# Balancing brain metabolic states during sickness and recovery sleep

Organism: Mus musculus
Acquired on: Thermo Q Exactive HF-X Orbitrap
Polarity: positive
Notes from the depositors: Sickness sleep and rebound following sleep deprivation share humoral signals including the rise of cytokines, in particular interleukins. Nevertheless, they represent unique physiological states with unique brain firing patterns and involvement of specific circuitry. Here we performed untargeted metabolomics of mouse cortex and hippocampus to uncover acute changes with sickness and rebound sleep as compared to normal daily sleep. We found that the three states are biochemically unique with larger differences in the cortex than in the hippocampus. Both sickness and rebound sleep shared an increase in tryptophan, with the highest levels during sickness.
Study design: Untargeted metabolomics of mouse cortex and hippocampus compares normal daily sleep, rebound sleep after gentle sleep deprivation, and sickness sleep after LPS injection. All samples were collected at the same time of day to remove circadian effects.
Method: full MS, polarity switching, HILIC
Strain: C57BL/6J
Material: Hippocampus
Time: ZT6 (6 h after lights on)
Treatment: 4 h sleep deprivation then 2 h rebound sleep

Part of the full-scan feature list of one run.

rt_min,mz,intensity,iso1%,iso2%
9.87,349.0534,1.0e7,9,-
9.87,137.0456,9.5e6,4,-
9.89,132.0765,8.8e6,-,-
9.91,147.0761,9.8e6,-,-
9.93,142.0261,7.6e7,3,1
9.93,283.0447,1.7e7,4,1
9.95,114.0911,1.0e7,-,-
9.97,142.0261,8.2e7,2,1
9.97,132.0765,1.0e7,-,-
10.02,98.9839,2.5e7,-,-
10.04,196.9607,1.2e7,-,-
10.06,114.0911,9.9e6,-,-
10.06,416.8592,9.2e6,3,3
10.08,198.0968,3.2e7,6,1
10.08,98.9839,2.4e7,-,-
10.08,279.0468,2.3e7,6,2
10.11,118.0859,6.6e6,-,-
10.15,233.1126,8.6e6,8,-
10.19,104.0703,1.2e7,-,-
10.19,132.0764,9.3e6,-,-
10.19,147.0761,8.1e6,-,-
10.19,148.0601,6.4e6,-,-
10.23,233.1489,1.3e7,10,-
10.25,447.0661,9.7e6,13,3
10.25,104.0703,9.3e6,-,-
10.25,324.0580,6.4e6,8,-
10.28,223.0740,6.9e6,6,3
10.32,156.0764,9.0e6,-,-
10.43,405.0082,7.9e6,8,2
10.51,104.0703,8.8e6,-,-
10.53,431.1010,6.4e6,9,7
10.55,508.0017,1.3e7,10,3
10.55,152.0564,7.5e6,5,-
10.57,364.0641,3.1e7,10,1
10.68,277.1022,1.2e7,9,-
10.72,261.0363,9.7e6,6,1
10.75,327.0788,7.0e6,10,-
10.77,305.0970,8.3e7,12,1
10.77,130.0496,1.0e7,-,-
10.79,148.0601,2.2e7,5,-
